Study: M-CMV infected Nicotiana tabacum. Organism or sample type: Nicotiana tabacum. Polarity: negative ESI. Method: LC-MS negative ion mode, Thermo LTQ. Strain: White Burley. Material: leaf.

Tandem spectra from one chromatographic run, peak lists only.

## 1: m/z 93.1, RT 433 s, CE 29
ABUNDANT (above 25% of base peak): 92.8. LOW ABUNDANCE (below 5%): 72.9, 73.9.

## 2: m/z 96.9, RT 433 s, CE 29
ABUNDANT (above 25% of base peak): 96.7. LOW ABUNDANCE (below 5%): 52.8.

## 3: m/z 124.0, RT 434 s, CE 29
ABUNDANT (above 25% of base peak): 61.7, 79.7, 123.8. LESS ABUNDANT (5-25%): 79.1, 104.0, 104.9. LOW ABUNDANCE (below 5%): 91.7, 92.8, 96.8, 105.7.

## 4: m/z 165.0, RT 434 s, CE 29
ABUNDANT (above 25% of base peak): 100.8, 101.9, 102.8, 120.9, 132.9, 135.8, 136.9, 147.0, 148.8, 164.9.

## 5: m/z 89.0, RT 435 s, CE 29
ABUNDANT (above 25% of base peak): 88.9. LESS ABUNDANT (5-25%): 87.8.

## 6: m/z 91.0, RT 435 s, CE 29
ABUNDANT (above 25% of base peak): 90.7. LOW ABUNDANCE (below 5%): 58.9, 72.9.

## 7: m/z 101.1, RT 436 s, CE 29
ABUNDANT (above 25% of base peak): 100.7. LOW ABUNDANCE (below 5%): 72.8, 73.9, 81.8.

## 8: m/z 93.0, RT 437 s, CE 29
ABUNDANT (above 25% of base peak): 92.8. LOW ABUNDANCE (below 5%): 60.0, 71.9, 73.0, 73.9.

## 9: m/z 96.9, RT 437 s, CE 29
ABUNDANT (above 25% of base peak): 96.6. LOW ABUNDANCE (below 5%): 52.7.

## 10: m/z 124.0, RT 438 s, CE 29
ABUNDANT (above 25% of base peak): 61.7, 79.6, 123.8. LESS ABUNDANT (5-25%): 78.6, 91.8, 104.9. LOW ABUNDANCE (below 5%): 59.8, 96.8, 104.0, 105.7.

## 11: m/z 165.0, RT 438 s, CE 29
ABUNDANT (above 25% of base peak): 73.6, 101.9, 120.8, 132.9, 136.9, 146.9, 148.8. LESS ABUNDANT (5-25%): 102.9, 135.9, 165.1.

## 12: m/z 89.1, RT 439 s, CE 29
ABUNDANT (above 25% of base peak): 88.8. LOW ABUNDANCE (below 5%): 58.9, 75.1.

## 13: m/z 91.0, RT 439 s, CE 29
ABUNDANT (above 25% of base peak): 90.9. LOW ABUNDANCE (below 5%): 58.9, 73.1.

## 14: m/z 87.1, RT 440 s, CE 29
ABUNDANT (above 25% of base peak): 86.6. LESS ABUNDANT (5-25%): 85.9.

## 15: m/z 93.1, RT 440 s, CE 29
ABUNDANT (above 25% of base peak): 92.9. LOW ABUNDANCE (below 5%): 91.7.

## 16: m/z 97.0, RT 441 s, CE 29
ABUNDANT (above 25% of base peak): 96.8. LOW ABUNDANCE (below 5%): 52.6.

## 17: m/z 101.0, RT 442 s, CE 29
ABUNDANT (above 25% of base peak): 100.7. LOW ABUNDANCE (below 5%): 72.8, 81.8.

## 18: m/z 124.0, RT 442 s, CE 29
ABUNDANT (above 25% of base peak): 61.7, 79.5, 123.9. LESS ABUNDANT (5-25%): 103.8, 104.9. LOW ABUNDANCE (below 5%): 59.8, 80.9, 92.0, 94.0, 105.9.

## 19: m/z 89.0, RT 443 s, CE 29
ABUNDANT (above 25% of base peak): 88.8. LESS ABUNDANT (5-25%): 87.8.

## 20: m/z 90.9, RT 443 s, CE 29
ABUNDANT (above 25% of base peak): 90.8. LOW ABUNDANCE (below 5%): 70.9.

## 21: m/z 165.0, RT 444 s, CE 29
ABUNDANT (above 25% of base peak): 101.9, 120.9, 136.0, 136.9, 146.9, 148.9, 165.0. LESS ABUNDANT (5-25%): 102.9, 118.7, 148.2.

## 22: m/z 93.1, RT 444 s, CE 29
ABUNDANT (above 25% of base peak): 92.8. LOW ABUNDANCE (below 5%): 91.9.

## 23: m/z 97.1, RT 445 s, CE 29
ABUNDANT (above 25% of base peak): 52.7.

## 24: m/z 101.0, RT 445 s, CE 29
ABUNDANT (above 25% of base peak): 100.8. LOW ABUNDANCE (below 5%): 72.8, 74.1, 81.8, 82.9.

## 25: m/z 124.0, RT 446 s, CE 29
ABUNDANT (above 25% of base peak): 61.7, 79.7, 123.9. LESS ABUNDANT (5-25%): 103.8, 104.8. LOW ABUNDANCE (below 5%): 59.6, 90.8, 93.0, 106.1, 120.8.

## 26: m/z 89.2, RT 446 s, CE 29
ABUNDANT (above 25% of base peak): 88.7.

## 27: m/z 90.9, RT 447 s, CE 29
ABUNDANT (above 25% of base peak): 90.8. LOW ABUNDANCE (below 5%): 73.0.

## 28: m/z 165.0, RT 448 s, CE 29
ABUNDANT (above 25% of base peak): 101.9, 120.9, 136.8, 147.0, 149.0. LESS ABUNDANT (5-25%): 92.7, 131.7, 132.8, 135.9, 164.9.

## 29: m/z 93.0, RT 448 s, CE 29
ABUNDANT (above 25% of base peak): 92.8. LOW ABUNDANCE (below 5%): 91.9.

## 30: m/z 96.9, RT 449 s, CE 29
ABUNDANT (above 25% of base peak): 96.7. LOW ABUNDANCE (below 5%): 52.6.

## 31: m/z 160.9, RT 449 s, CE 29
ABUNDANT (above 25% of base peak): 100.7, 116.7, 130.9, 132.9, 142.6. LESS ABUNDANT (5-25%): 72.7, 88.7, 96.9, 132.1, 160.9.

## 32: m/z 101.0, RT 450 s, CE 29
ABUNDANT (above 25% of base peak): 100.8. LOW ABUNDANCE (below 5%): 58.0, 74.1, 81.8, 82.9.

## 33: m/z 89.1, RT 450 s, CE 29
ABUNDANT (above 25% of base peak): 88.7. LOW ABUNDANCE (below 5%): 71.0.
